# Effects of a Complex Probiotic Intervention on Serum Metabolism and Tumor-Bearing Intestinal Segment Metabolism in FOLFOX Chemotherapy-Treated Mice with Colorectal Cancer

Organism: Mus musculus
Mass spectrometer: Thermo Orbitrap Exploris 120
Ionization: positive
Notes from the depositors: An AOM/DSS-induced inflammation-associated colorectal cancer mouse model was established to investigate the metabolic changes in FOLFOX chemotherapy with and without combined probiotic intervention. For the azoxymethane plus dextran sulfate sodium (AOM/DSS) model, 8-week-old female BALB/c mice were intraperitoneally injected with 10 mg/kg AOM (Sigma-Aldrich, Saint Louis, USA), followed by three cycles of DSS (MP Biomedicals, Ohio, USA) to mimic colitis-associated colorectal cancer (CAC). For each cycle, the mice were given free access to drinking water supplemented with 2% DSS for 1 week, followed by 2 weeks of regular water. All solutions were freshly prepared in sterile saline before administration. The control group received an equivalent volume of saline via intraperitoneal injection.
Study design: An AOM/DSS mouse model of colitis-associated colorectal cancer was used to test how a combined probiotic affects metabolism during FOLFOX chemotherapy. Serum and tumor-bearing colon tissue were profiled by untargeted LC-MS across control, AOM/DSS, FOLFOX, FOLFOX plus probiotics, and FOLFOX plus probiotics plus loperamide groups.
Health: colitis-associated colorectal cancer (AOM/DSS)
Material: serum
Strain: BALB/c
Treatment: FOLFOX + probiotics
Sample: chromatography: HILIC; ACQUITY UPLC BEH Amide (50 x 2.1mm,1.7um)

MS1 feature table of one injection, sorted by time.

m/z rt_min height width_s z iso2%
527.867 3.03 1.8e5 3 - -
708.676 3.03 1.8e5 3 - -
257.993 3.03 1.7e5 3 - -
122.924 3.03 1.6e5 4 - -
492.881 3.03 1.6e5 4 - -
249.964 3.03 1.5e5 4 - -
293.973 3.03 1.5e5 4 - -
489.928 3.03 1.5e5 3 - -
512.720 3.03 1.4e5 5 - -
312.902 3.03 1.2e5 6 - -
178.951 3.03 1.2e5 4 - -
293.858 3.03 1.2e5 3 - -
660.682 3.03 1.2e5 6 - -
431.770 3.03 1.2e5 5 - -
299.910 3.03 1.1e5 3 - -
476.763 3.03 1.1e5 3 - -
225.970 3.03 1.0e5 4 - -
568.783 3.04 3.0e6 3 1 36
666.760 3.04 3.0e6 3 - -
764.737 3.04 1.8e6 3 - -
486.838 3.04 1.7e6 3 - -
428.796 3.04 1.7e6 3 - -
724.802 3.04 1.6e6 3 - -
731.964 3.04 1.5e6 3 - -
330.819 3.04 1.5e6 4 - -
192.907 3.04 1.4e6 3 - -
668.760 3.04 1.2e6 3 - -
316.920 3.04 1.1e6 4 - -
584.815 3.04 1.1e6 3 - -
628.801 3.04 1.1e6 3 1 -
766.722 3.04 1.0e6 2 - -
336.890 3.04 9.8e5 3 - -
180.872 3.04 9.2e5 5 - -
726.803 3.04 9.0e5 3 - -
485.913 3.04 8.7e5 3 - -
583.890 3.04 8.7e5 2 - -
472.785 3.04 8.6e5 3 - -
488.836 3.04 8.2e5 3 - -
608.718 3.04 8.1e5 3 - -
526.773 3.04 7.9e5 3 - -
668.738 3.04 7.2e5 3 1 40
205.998 3.04 6.9e5 3 - -
768.701 3.04 6.7e5 3 - -
532.846 3.04 6.6e5 3 - -
493.075 3.04 6.3e5 3 - -
630.783 3.04 6.2e5 3 - -
570.761 3.04 5.7e5 3 1 33
238.913 3.04 5.7e5 3 - -
414.897 3.04 5.5e5 4 - -
530.825 3.04 5.4e5 3 1 -
624.750 3.04 5.4e5 3 - -
510.741 3.04 5.3e5 3 - -
414.763 3.04 5.3e5 5 - -
512.874 3.04 5.3e5 3 - -
274.852 3.04 5.0e5 4 - -
806.654 3.04 5.0e5 3 - -
586.813 3.04 4.9e5 3 - -
610.721 3.04 4.5e5 3 - -
376.929 3.04 4.4e5 5 1 35
706.695 3.04 4.2e5 3 - -
632.762 3.04 4.2e5 3 - -
487.929 3.04 4.0e5 3 - -
474.803 3.04 3.8e5 3 - -
866.691 3.04 3.6e5 3 - -
474.784 3.04 3.5e5 3 - -
140.936 3.04 3.4e5 4 - -
964.659 3.04 3.3e5 3 - -
194.905 3.04 3.3e5 3 - -
434.867 3.04 3.3e5 3 - -
630.808 3.04 3.3e5 3 - -
610.851 3.04 3.1e5 3 - -
540.007 3.04 2.8e5 3 - -
376.825 3.04 2.8e5 3 - -
318.878 3.04 2.8e5 3 - -
454.832 3.04 2.6e5 3 - -
288.027 3.04 2.5e5 3 - -
274.909 3.04 2.4e5 5 - -
512.740 3.04 2.4e5 3 - -
374.809 3.04 2.4e5 3 - -
588.860 3.04 2.4e5 3 - -
632.789 3.04 2.4e5 3 - -
237.892 3.04 2.3e5 4 - -
388.861 3.04 2.3e5 3 - -
552.809 3.04 2.2e5 3 - -
532.804 3.04 2.1e5 3 - -
180.966 3.04 2.0e5 5 - -
416.895 3.04 2.0e5 3 - -
433.846 3.04 2.0e5 3 - -
334.873 3.04 1.9e5 3 - -
566.708 3.04 1.8e5 3 - -
335.868 3.04 1.8e5 3 - -
865.690 3.04 1.8e5 3 - -
634.766 3.04 1.7e5 3 - -
473.782 3.04 1.7e5 3 - -
474.907 3.04 1.6e5 4 - -
220.941 3.04 1.5e5 5 - -
276.850 3.04 1.4e5 4 - -
221.957 3.04 1.3e5 5 - -
432.792 3.04 1.3e5 3 - -
362.905 3.04 1.3e5 3 - -
